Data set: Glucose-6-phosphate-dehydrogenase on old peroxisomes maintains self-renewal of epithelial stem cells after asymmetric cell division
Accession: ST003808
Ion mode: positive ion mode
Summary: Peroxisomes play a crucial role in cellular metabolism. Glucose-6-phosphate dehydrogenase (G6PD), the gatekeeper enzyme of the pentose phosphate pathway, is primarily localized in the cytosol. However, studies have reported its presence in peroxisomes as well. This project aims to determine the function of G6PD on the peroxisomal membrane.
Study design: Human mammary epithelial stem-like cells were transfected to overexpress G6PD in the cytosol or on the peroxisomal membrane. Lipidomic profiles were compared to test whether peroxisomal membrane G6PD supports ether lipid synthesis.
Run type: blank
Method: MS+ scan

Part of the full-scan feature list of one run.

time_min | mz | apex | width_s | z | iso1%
0.88 | 423.100 | 1.7e3 | 12 | - | -
0.92 | 414.200 | 1.9e3 | 18 | - | -
0.95 | 409.100 | 1.9e3 | 22 | - | -
1.36 | 457.200 | 1.2e4 | 16 | 1 | 22
1.66 | 413.200 | 2.2e3 | 37 | - | -
1.66 | 402.200 | 1.7e3 | 16 | - | -
2.07 | 406.100 | 1.4e3 | 24 | - | -
2.37 | 402.200 | 1.5e3 | 31 | - | -
2.98 | 973.700 | 7.3e3 | 14 | 1 | 35
3.66 | 420.200 | 3.6e3 | 20 | - | -
4.20 | 413.200 | 1.6e3 | 16 | - | -
4.92 | 402.200 | 1.0e4 | 18 | - | -
4.95 | 751.700 | 3.3e3 | 12 | - | -
5.08 | 424.200 | 6.5e3 | 16 | - | -
5.08 | 772.600 | 2.3e3 | 10 | - | -
5.49 | 408.200 | 2.3e4 | 18 | - | -
6.17 | 413.200 | 2.9e3 | 22 | - | -
6.31 | 739.600 | 1.7e4 | 14 | - | -
6.51 | 429.200 | 7.3e3 | 14 | - | -
6.54 | 414.200 | 8.9e3 | 16 | - | -
7.19 | 414.200 | 1.5e3 | 30 | - | -
7.56 | 675.600 | 4.2e4 | 12 | - | -
7.56 | 697.600 | 2.4e4 | 8 | - | -
7.59 | 677.600 | 1.0e4 | 6 | - | -
7.83 | 419.200 | 7.9e3 | 24 | - | -
7.90 | 413.200 | 2.4e3 | 12 | - | -
9.05 | 427.200 | 1.7e3 | 20 | - | -
9.46 | 413.200 | 2.0e3 | 22 | - | -
10.00 | 848.600 | 4.3e4 | 14 | - | -
10.37 | 759.600 | 1.1e5 | 10 | - | -
10.37 | 760.600 | 9.2e4 | 14 | 1 | 18
10.71 | 756.600 | 4.6e3 | 12 | - | -
11.02 | 760.600 | 5.2e4 | 22 | - | -
11.05 | 740.600 | 4.5e4 | 18 | - | -
11.05 | 737.600 | 1.8e4 | 18 | - | -
11.09 | 738.600 | 4.6e5 | 14 | - | -
11.39 | 538.100 | 2.5e3 | 8 | - | -
11.70 | 775.600 | 1.6e4 | 26 | - | -
11.76 | 754.600 | 2.5e5 | 24 | - | -
11.76 | 752.600 | 2.5e4 | 26 | - | -
11.87 | 753.600 | 6.4e5 | 22 | - | -
12.00 | 738.600 | 1.5e4 | 16 | - | -
12.75 | 612.100 | 2.5e4 | 12 | - | -
13.59 | 754.600 | 3.6e3 | 18 | - | -
13.76 | 753.600 | 6.9e3 | 20 | - | -
13.93 | 684.100 | 3.4e4 | 12 | 1 | 48
14.00 | 687.100 | 8.1e3 | 10 | - | -
14.10 | 647.600 | 2.5e4 | 18 | - | -
14.41 | 764.600 | 2.1e3 | 26 | - | -
15.19 | 606.600 | 1.5e3 | 18 | - | -
15.22 | 413.200 | 2.4e3 | 22 | - | -
15.26 | 430.200 | 2.8e3 | 14 | - | -
15.32 | 402.200 | 1.4e3 | 33 | - | -
15.49 | 758.200 | 5.7e3 | 16 | - | -
15.90 | 753.600 | 2.2e3 | 43 | - | -
16.95 | 413.200 | 2.6e3 | 20 | - | -
16.95 | 402.200 | 1.3e3 | 10 | - | -
16.98 | 404.200 | 1.3e3 | 12 | - | -
17.12 | 430.200 | 2.9e3 | 14 | - | -
17.80 | 643.600 | 5.0e3 | 16 | - | -
17.90 | 753.600 | 1.2e3 | 22 | - | -
18.07 | 413.200 | 2.5e3 | 37 | - | -
18.85 | 403.100 | 1.4e3 | 18 | - | -
19.05 | 409.100 | 1.2e3 | 14 | - | -
19.53 | 409.100 | 1.2e3 | 26 | - | -
19.73 | 404.200 | 1.2e3 | 16 | - | -
19.76 | 413.200 | 2.4e3 | 41 | - | -
19.83 | 402.200 | 1.8e3 | 20 | - | -
20.10 | 427.200 | 1.7e3 | 26 | - | -
20.17 | 413.200 | 1.7e3 | 8 | - | -
20.85 | 764.600 | 2.5e3 | 16 | - | -
21.43 | 871.800 | 8.1e4 | 14 | 1 | 44
21.43 | 834.700 | 5.4e4 | 14 | - | -
21.46 | 913.800 | 9.4e3 | 12 | - | -
21.46 | 885.800 | 6.5e3 | 8 | - | -
21.49 | 850.700 | 1.1e4 | 18 | - | -
21.59 | 836.700 | 8.0e3 | 18 | - | -
21.76 | 832.800 | 3.8e3 | 14 | - | -
21.90 | 675.600 | 6.4e4 | 10 | - | -
21.93 | 676.700 | 3.2e4 | 10 | - | -
22.92 | 427.200 | 1.7e3 | 8 | - | -
23.02 | 400.200 | 1.6e3 | 10 | - | -
23.05 | 413.200 | 1.6e3 | 16 | - | -
23.09 | 430.900 | 1.6e3 | 18 | - | -
23.32 | 408.200 | 1.6e3 | 14 | - | -
23.43 | 764.600 | 2.4e3 | 16 | - | -
23.63 | 416.200 | 1.4e3 | 12 | - | -
24.07 | 420.900 | 1.6e3 | 14 | - | -
24.17 | 427.200 | 1.8e3 | 24 | - | -
24.48 | 409.200 | 1.5e3 | 24 | - | -
24.54 | 427.200 | 1.6e3 | 8 | - | -
24.61 | 402.200 | 1.9e3 | 20 | - | -
24.71 | 566.800 | 1.7e3 | 24 | - | -
25.66 | 427.200 | 2.3e3 | 39 | - | -
26.20 | 416.200 | 1.3e3 | 20 | - | -
26.27 | 413.200 | 2.8e3 | 33 | - | -
26.27 | 409.200 | 1.8e3 | 14 | - | -
26.38 | 427.200 | 1.6e3 | 16 | - | -
26.38 | 402.200 | 1.5e3 | 10 | - | -
26.44 | 430.900 | 3.8e3 | 20 | - | -
26.61 | 582.700 | 1.4e3 | 14 | - | -
26.98 | 413.200 | 1.6e3 | 12 | - | -
27.36 | 405.100 | 8.9e2 | 24 | - | -
27.53 | 402.200 | 9.1e2 | 14 | - | -
27.56 | 416.200 | 7.3e2 | 10 | - | -
27.73 | 414.200 | 1.2e3 | 18 | - | -
27.73 | 422.100 | 7.0e2 | 12 | - | -
27.83 | 404.100 | 9.0e2 | 28 | - | -
27.87 | 409.200 | 1.0e3 | 14 | - | -
28.14 | 402.100 | 1.0e3 | 12 | - | -
28.51 | 402.200 | 9.5e2 | 26 | - | -
28.82 | 419.100 | 8.7e2 | 18 | - | -
30.20 | 415.000 | 6.4e2 | 14 | - | -
30.61 | 413.200 | 1.2e3 | 12 | - | -
30.85 | 404.200 | 1.3e3 | 24 | - | -
31.43 | 431.100 | 1.0e3 | 22 | - | -
31.53 | 402.200 | 1.1e3 | 49 | - | -
31.63 | 404.200 | 8.2e2 | 18 | - | -
31.63 | 407.000 | 7.2e2 | 14 | - | -
31.80 | 415.000 | 8.6e2 | 8 | - | -
